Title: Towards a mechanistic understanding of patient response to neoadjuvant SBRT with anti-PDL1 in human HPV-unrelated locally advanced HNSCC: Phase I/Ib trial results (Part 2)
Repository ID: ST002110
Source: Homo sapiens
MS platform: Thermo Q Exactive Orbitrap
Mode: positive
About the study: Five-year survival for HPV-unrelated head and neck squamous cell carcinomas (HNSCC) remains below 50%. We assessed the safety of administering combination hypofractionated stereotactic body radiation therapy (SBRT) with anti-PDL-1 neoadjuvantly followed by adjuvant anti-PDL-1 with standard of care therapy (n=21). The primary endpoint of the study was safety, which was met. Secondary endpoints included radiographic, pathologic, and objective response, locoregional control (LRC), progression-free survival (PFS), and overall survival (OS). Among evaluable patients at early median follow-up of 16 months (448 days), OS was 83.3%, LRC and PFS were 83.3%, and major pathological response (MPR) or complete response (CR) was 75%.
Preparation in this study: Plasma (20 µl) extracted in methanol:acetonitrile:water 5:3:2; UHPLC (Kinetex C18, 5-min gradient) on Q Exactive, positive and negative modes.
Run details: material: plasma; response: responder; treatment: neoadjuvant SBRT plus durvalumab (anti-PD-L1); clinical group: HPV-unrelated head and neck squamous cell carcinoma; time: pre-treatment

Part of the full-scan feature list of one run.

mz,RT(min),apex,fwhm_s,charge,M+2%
689.558,1.97,1.0e5,8,-,-
86.096,1.97,9.3e4,1,-,-
343.787,1.97,8.5e4,4,-,-
804.550,1.97,8.5e4,16,-,-
766.573,1.97,7.0e4,6,-,-
151.112,1.97,5.8e4,3,-,-
400.196,1.97,5.6e4,2,-,-
571.898,1.97,5.2e4,2,-,-
240.231,1.97,5.0e4,1,-,-
744.587,1.97,4.3e4,2,-,-
744.552,1.97,4.3e4,4,-,-
446.238,1.97,3.8e4,1,-,-
443.262,1.97,3.5e4,2,-,-
294.227,1.97,3.0e4,2,-,-
420.746,1.97,2.8e4,4,-,-
405.282,1.97,2.7e4,1,-,-
372.310,1.98,2.1e5,1,-,-
300.289,1.98,1.4e5,1,-,-
422.326,1.98,9.3e4,1,-,-
193.122,1.98,7.9e4,2,-,-
423.288,1.98,6.9e4,1,-,-
209.154,1.98,6.2e4,1,-,-
768.588,1.98,6.0e4,6,1,-
406.243,1.98,5.8e4,2,-,-
227.164,1.98,5.6e4,1,-,-
614.775,1.98,3.9e4,2,-,-
401.764,1.98,3.2e4,3,-,-
792.588,1.98,2.8e4,4,-,-
217.122,1.98,2.6e4,3,-,-
836.613,1.98,2.6e4,4,-,-
268.262,1.98,2.5e4,2,-,-
277.200,1.98,2.4e4,3,-,-
569.256,1.98,4.3e5,2,1,-
304.299,1.98,2.2e5,2,1,-
480.344,1.98,7.2e4,3,1,-
547.274,1.99,3.5e5,1,1,-
494.295,1.99,6.0e4,2,-,-
156.138,2.00,1.3e5,2,-,-
185.165,2.00,6.7e4,2,-,-
258.279,2.00,6.3e4,3,-,-
331.247,2.00,2.0e5,2,1,-
398.326,2.00,1.6e5,2,1,-
403.232,2.00,1.5e5,2,-,-
420.259,2.00,1.4e5,2,-,-
295.226,2.00,1.0e5,3,1,-
448.342,2.00,7.9e4,2,-,-
353.229,2.00,6.0e4,2,-,-
277.128,2.00,5.4e4,1,-,-
352.224,2.00,3.3e4,2,-,-
197.165,2.00,2.2e4,2,-,-
815.690,2.00,1.3e4,2,-,-
313.237,2.01,2.7e5,2,1,-
256.299,2.01,4.9e4,1,-,-
88.076,2.01,1.6e4,2,-,-
447.258,2.01,4.6e5,1,1,-
469.240,2.01,3.3e5,1,-,-
429.247,2.01,7.9e4,1,-,-
272.258,2.01,6.0e4,1,-,-
492.316,2.01,5.5e4,1,-,-
796.582,2.01,1.3e4,7,-,-
622.343,2.02,1.6e5,1,1,-
627.298,2.02,9.1e4,1,1,-
136.022,2.02,1.6e4,3,-,-
548.370,2.02,1.5e4,2,-,-
193.158,2.02,1.4e4,2,-,-
211.169,2.02,9.1e3,2,-,-
228.195,2.02,2.7e5,2,1,-
250.177,2.02,2.3e4,1,-,-
417.248,2.02,1.8e4,1,-,-
774.599,2.02,9.9e3,4,-,-
773.586,2.02,9.3e3,4,-,-
733.613,2.02,9.2e3,5,-,-
788.669,2.02,7.1e3,5,-,-
526.264,2.03,4.0e4,1,-,-
434.274,2.03,2.7e4,1,-,-
575.305,2.04,4.3e5,1,1,-
597.287,2.04,3.6e5,1,1,7
400.342,2.04,2.7e5,2,1,-
463.231,2.04,2.4e4,1,-,-
620.363,2.04,1.7e4,1,-,-
830.565,2.04,1.2e4,7,-,-
332.331,2.04,5.7e4,2,1,-
450.321,2.04,4.3e4,1,1,-
432.310,2.04,1.9e4,1,-,-
766.538,2.04,8.1e3,5,-,-
279.093,2.05,6.6e4,2,-,-
213.146,2.05,2.4e4,1,-,-
378.240,2.05,1.9e4,2,-,-
799.668,2.05,1.1e4,3,-,-
510.355,2.06,3.0e4,3,1,-
283.237,2.06,2.0e4,3,-,-
846.490,2.06,1.5e4,15,-,-
527.282,2.06,1.4e4,2,-,-
281.164,2.06,4.6e3,4,-,-
305.221,2.06,1.8e4,2,-,-
824.504,2.06,5.8e3,4,-,-
650.374,2.07,1.1e5,2,1,-
655.329,2.07,7.1e4,2,1,-
251.127,2.07,6.3e4,2,-,-
452.373,2.07,9.2e3,2,-,-
746.600,2.07,7.2e3,3,-,-
778.421,2.08,5.5e4,1,-,-
225.196,2.08,3.8e4,1,-,-
326.378,2.08,1.3e4,2,-,-
445.279,2.09,6.2e4,2,-,-
462.305,2.09,4.7e4,2,-,-
371.326,2.09,2.9e4,2,1,-
194.154,2.09,1.2e4,2,-,-
673.527,2.09,6.0e3,5,-,-
158.154,2.10,1.9e5,2,-,-
209.153,2.10,6.4e4,2,-,-
821.494,2.10,5.6e3,4,-,-
616.175,2.10,5.3e3,2,-,-
453.166,2.10,1.8e4,3,-,-
340.357,2.10,1.1e4,4,-,-
241.227,2.10,6.5e3,3,-,-
432.237,2.11,1.2e5,2,1,-
286.143,2.11,3.9e4,1,-,-
437.192,2.11,3.8e4,2,-,-
284.330,2.11,1.4e4,7,-,-
366.372,2.11,1.1e4,4,-,-
147.030,2.12,7.1e3,3,-,-
263.081,2.12,3.9e4,1,-,-
299.148,2.13,4.9e3,2,-,-
794.565,2.13,4.8e3,3,-,-
197.165,2.13,4.0e5,2,1,-
300.289,2.13,1.0e4,2,-,-
415.211,2.14,1.5e5,2,1,-
437.193,2.14,4.4e4,2,-,-
281.138,2.14,9.5e3,4,-,-
212.201,2.15,5.7e4,2,-,-
741.402,2.15,2.3e4,2,-,-
145.034,2.15,1.0e4,4,-,-
418.243,2.17,1.9e5,2,1,-
423.198,2.17,1.3e5,2,-,-
401.216,2.17,8.0e4,2,1,-
428.372,2.17,2.3e4,3,-,-
144.941,2.17,1.1e4,10,-,-
868.489,2.17,8.5e3,8,-,-
145.040,2.17,8.1e3,8,-,-
360.362,2.17,7.7e3,4,-,-
824.506,2.17,7.5e3,4,-,-
106.950,2.17,6.9e3,3,-,-
84.081,2.18,1.5e5,2,-,-
113.071,2.18,9.4e4,2,-,-
81.045,2.18,9.2e4,2,-,-
95.060,2.18,2.5e4,3,-,-
131.956,2.18,1.2e4,3,-,-
850.519,2.18,5.7e3,3,-,-
822.503,2.19,1.0e4,10,-,-
81.045,2.21,8.0e4,2,-,-
113.071,2.21,7.1e4,2,-,-
80.049,2.21,8.5e3,2,-,-
609.287,2.22,1.7e5,1,-,-
604.332,2.22,1.5e5,1,1,-
144.837,2.22,1.7e4,8,-,-
186.008,2.22,1.6e4,6,-,-
104.959,2.22,4.4e4,15,-,-
281.164,2.22,4.1e4,2,-,-
844.490,2.22,3.2e4,17,1,-
129.957,2.22,2.7e4,5,-,-
145.127,2.22,1.7e4,11,-,-
820.489,2.22,1.5e4,8,-,-
145.041,2.22,1.4e4,3,-,-
148.981,2.22,1.3e4,5,-,-
104.952,2.22,9.9e3,12,-,-
304.299,2.22,9.7e3,5,-,-
173.941,2.23,2.5e4,14,-,-
145.030,2.23,2.1e4,5,-,-
144.937,2.23,1.9e4,3,-,-
147.128,2.23,1.0e4,7,-,-
354.284,2.24,2.0e4,2,-,-
104.107,2.24,1.3e4,7,-,-
429.247,2.25,3.3e5,2,1,-
474.305,2.25,2.3e5,2,1,-
467.203,2.25,9.4e4,2,1,-
327.214,2.25,9.0e3,2,-,-
253.227,2.26,2.1e4,2,-,-
430.378,2.26,1.3e4,3,-,-
131.956,2.26,1.2e4,4,-,-
145.023,2.27,1.4e4,9,-,-
221.870,2.27,7.0e3,2,-,-
148.987,2.28,2.1e4,5,-,-
145.033,2.28,1.7e4,3,-,-
144.933,2.28,1.6e4,7,-,-
848.521,2.28,1.4e4,14,-,-
148.981,2.28,1.3e4,8,-,-
217.104,2.28,1.0e4,3,-,-
171.943,2.28,5.1e4,14,-,-
186.009,2.28,1.1e4,3,-,-
188.006,2.28,7.3e3,3,-,-
144.941,2.29,1.6e4,10,-,-
144.923,2.29,1.4e4,19,-,-
136.112,2.29,7.7e3,3,-,-
768.588,2.29,7.2e3,3,-,-
637.318,2.30,3.2e5,2,1,7
632.363,2.30,2.3e5,2,1,11
660.395,2.30,3.9e4,2,-,-
615.337,2.30,3.1e4,2,-,-
653.292,2.30,2.6e4,2,-,-
548.275,2.30,5.9e3,2,-,-
81.045,2.31,6.8e4,2,-,-
113.071,2.31,4.3e4,2,-,-
80.948,2.32,6.8e4,9,-,-
526.291,2.32,1.3e4,4,-,-
143.974,2.33,1.0e4,3,-,-
794.566,2.33,8.9e3,18,-,-
140.082,2.34,8.5e4,3,-,-
81.045,2.34,7.2e4,2,-,-
113.071,2.34,5.9e4,2,-,-
104.959,2.34,3.2e4,7,-,-
95.060,2.34,2.1e4,2,-,-
144.942,2.34,7.8e3,4,-,-
111.092,2.34,4.9e3,4,-,-
102.947,2.35,5.8e3,5,-,-
145.019,2.35,1.2e4,3,-,-
144.929,2.35,9.1e3,3,-,-
828.550,2.36,1.2e4,10,-,-
850.519,2.37,4.8e3,4,-,-
502.292,2.38,2.7e4,3,1,-
86.096,2.38,1.4e4,8,-,-
496.339,2.38,1.4e4,5,-,-
796.074,2.38,8.8e3,5,-,-
186.008,2.38,7.9e3,4,-,-
524.274,2.38,7.0e3,5,-,-
735.573,2.38,5.5e3,8,-,-
113.071,2.39,9.2e4,2,-,-
81.045,2.39,8.5e4,2,-,-
84.057,2.39,1.5e4,5,-,-
253.227,2.39,1.2e4,2,-,-
145.032,2.39,1.3e4,8,-,-
79.990,2.39,6.1e3,5,-,-
688.425,2.41,5.8e4,1,-,-
681.324,2.41,5.1e4,1,1,-
643.368,2.41,4.9e4,2,-,-
90.977,2.41,3.6e4,31,-,-
352.357,2.41,2.4e4,3,-,-
132.003,2.41,2.0e4,3,-,-
236.998,2.41,1.7e4,2,-,-
171.100,2.41,1.7e4,5,-,-
814.685,2.41,1.3e4,4,-,-
821.493,2.41,7.3e3,4,-,-
802.535,2.41,6.7e3,3,-,-
88.068,2.41,6.1e3,3,-,-
848.523,2.41,5.2e3,5,-,-
833.649,2.41,4.8e3,7,-,-
863.512,2.41,4.7e3,7,-,-
283.262,2.41,4.5e3,4,-,-
111.520,2.41,2.1e4,2,-,-
221.870,2.41,5.1e3,5,-,-
111.092,2.42,3.0e3,2,-,-
327.250,2.43,1.3e4,2,-,-
129.958,2.43,1.2e4,4,-,-
322.295,2.43,1.1e4,1,-,-
144.943,2.43,8.4e3,3,-,-
795.573,2.43,8.1e3,6,-,-
111.522,2.43,5.0e3,8,-,-
75.100,2.43,4.0e3,4,-,-
145.033,2.44,9.3e3,3,-,-
140.068,2.44,5.0e3,4,-,-
794.062,2.44,3.4e3,2,-,-
493.276,2.44,1.3e4,3,-,-
488.321,2.44,1.1e4,3,-,-
81.045,2.46,7.0e4,3,-,-
113.071,2.46,6.8e4,3,-,-
307.274,2.46,2.4e4,2,-,-
91.006,2.46,3.2e3,11,-,-
851.439,2.46,5.3e4,2,-,-
807.571,2.46,4.2e4,11,-,-
846.484,2.46,2.9e4,2,-,-
524.370,2.46,2.1e4,12,1,-
812.671,2.46,1.4e4,3,-,-
542.323,2.46,1.1e4,4,-,-
158.964,2.46,7.9e3,9,-,-
753.589,2.46,4.9e3,3,-,-
112.519,2.46,4.2e3,4,-,-
792.552,2.46,4.1e3,4,-,-
717.589,2.46,3.0e3,4,-,-
760.639,2.47,5.8e3,11,-,-
546.352,2.47,4.5e3,16,-,-
312.325,2.47,3.2e3,3,-,-
144.933,2.49,4.0e3,10,-,-
510.355,2.50,3.9e3,5,-,-
782.061,2.50,4.7e3,17,-,-
858.595,2.50,3.6e3,10,-,-
81.045,2.51,5.5e4,2,-,-
113.071,2.51,5.3e4,2,-,-
478.292,2.51,1.4e4,5,1,-
336.310,2.51,7.6e3,3,-,-
380.336,2.51,6.2e3,5,-,-
107.967,2.51,5.5e3,12,-,-
138.906,2.51,5.5e3,18,-,-
385.292,2.51,4.4e3,4,-,-
794.060,2.51,4.4e3,8,-,-
111.092,2.51,3.9e3,10,-,-
341.266,2.52,9.2e3,4,-,-
132.034,2.52,6.1e3,4,-,-
835.664,2.52,4.9e3,9,-,-
319.284,2.53,3.6e3,4,-,-
742.571,2.53,2.5e3,4,-,-
821.586,2.53,2.5e3,9,-,-
809.082,2.53,2.4e3,4,-,-
742.537,2.53,2.1e3,5,-,-
144.940,2.54,2.8e3,3,-,-
846.500,2.54,2.4e3,5,-,-
107.070,2.54,2.1e3,3,-,-
103.050,2.54,2.1e3,3,-,-
333.334,2.54,2.0e3,3,-,-
240.232,2.55,6.4e3,2,-,-
820.525,2.55,5.9e3,8,1,-
856.581,2.55,6.4e3,3,1,-
468.307,2.55,3.0e3,4,-,-
750.542,2.55,1.9e3,2,-,-
732.608,2.56,1.1e4,13,-,-
815.692,2.56,3.1e3,38,-,-
104.952,2.56,2.9e3,5,-,-
497.342,2.56,2.3e3,11,-,-
219.873,2.56,1.9e3,3,-,-
158.986,2.57,4.1e3,18,-,-
338.305,2.57,2.8e3,3,-,-
568.339,2.58,6.3e3,3,-,-
250.177,2.58,1.7e3,3,-,-
139.915,2.59,6.9e3,8,-,-
106.950,2.59,4.3e3,8,-,-
771.572,2.59,3.3e3,4,-,-
98.961,2.59,3.0e3,11,-,-
504.307,2.59,2.1e3,4,-,-
81.045,2.60,1.0e5,2,-,-
113.071,2.60,8.5e4,3,1,-
95.060,2.60,2.6e4,3,-,-
76.039,2.60,8.4e3,3,-,-
110.071,2.60,7.4e3,3,-,-
226.951,2.60,2.7e3,4,-,-
102.055,2.60,2.5e3,4,-,-
172.152,2.60,2.2e3,3,-,-
221.994,2.60,1.7e3,20,-,-
181.014,2.61,2.6e4,77,-,-
762.591,2.61,2.5e4,18,-,-
785.650,2.61,2.4e4,3,-,-
813.682,2.61,1.9e4,18,-,-
789.617,2.61,1.3e4,10,-,-
104.959,2.61,8.3e3,3,-,-
773.587,2.61,4.4e3,17,-,-
840.524,2.61,4.0e3,4,-,-
140.011,2.61,3.7e3,6,-,-
745.592,2.61,3.4e3,10,-,-
184.069,2.61,3.3e3,29,-,-
119.090,2.61,3.1e3,16,-,-
198.017,2.61,2.5e3,3,-,-
123.091,2.61,2.0e3,7,-,-
256.263,2.61,2.0e3,4,-,-
131.956,2.61,1.8e3,8,-,-
138.102,2.61,1.8e3,4,-,-
111.020,2.61,7.3e4,44,-,-
111.519,2.61,5.5e4,62,-,-
832.582,2.61,2.9e4,16,1,-
184.985,2.61,2.9e4,48,-,-
813.619,2.61,1.8e4,24,-,-
675.543,2.61,1.3e4,18,-,-
84.057,2.61,1.3e4,4,-,-
518.323,2.61,6.8e3,4,1,-
110.020,2.61,4.7e3,4,-,-
336.325,2.61,4.7e3,2,-,-
807.634,2.61,4.4e3,3,-,-
148.993,2.61,4.0e3,14,-,-
799.667,2.61,3.6e3,19,-,-
84.064,2.62,7.2e4,9,-,-
131.533,2.62,5.7e4,39,-,-
86.096,2.62,1.2e4,11,-,-
600.467,2.62,9.4e3,2,1,-
454.292,2.62,5.0e3,5,-,-
106.039,2.62,2.3e3,12,-,-
112.018,2.63,2.9e4,44,-,-
556.441,2.63,1.1e4,2,-,-
283.263,2.63,1.1e4,2,-,-
512.415,2.64,1.3e4,3,1,-
120.025,2.64,2.7e3,6,-,-
115.087,2.64,2.0e3,4,-,-
112.519,2.65,2.2e3,3,-,-
195.993,2.65,1.9e3,24,-,-
424.363,2.66,1.5e4,3,-,-
468.389,2.66,1.4e4,3,1,-
429.318,2.66,9.8e3,3,-,-
352.321,2.66,4.0e3,2,-,-
473.344,2.66,3.7e3,3,-,-
224.988,2.66,3.0e3,15,-,-
148.935,2.66,2.7e3,8,-,-
781.617,2.66,2.6e3,15,-,-
690.563,2.66,1.9e3,10,-,-
380.337,2.66,1.3e4,2,-,-
186.981,2.66,1.2e4,49,-,-
84.057,2.66,1.1e4,3,-,-
385.292,2.66,6.8e3,2,-,-
808.076,2.66,5.2e3,12,-,-
744.553,2.66,4.4e3,32,1,-
289.273,2.66,3.7e3,7,-,-
779.604,2.66,2.3e3,3,-,-
116.143,2.66,1.9e3,8,-,-
105.953,2.67,1.2e5,5,-,-
80.948,2.67,8.2e4,23,-,-
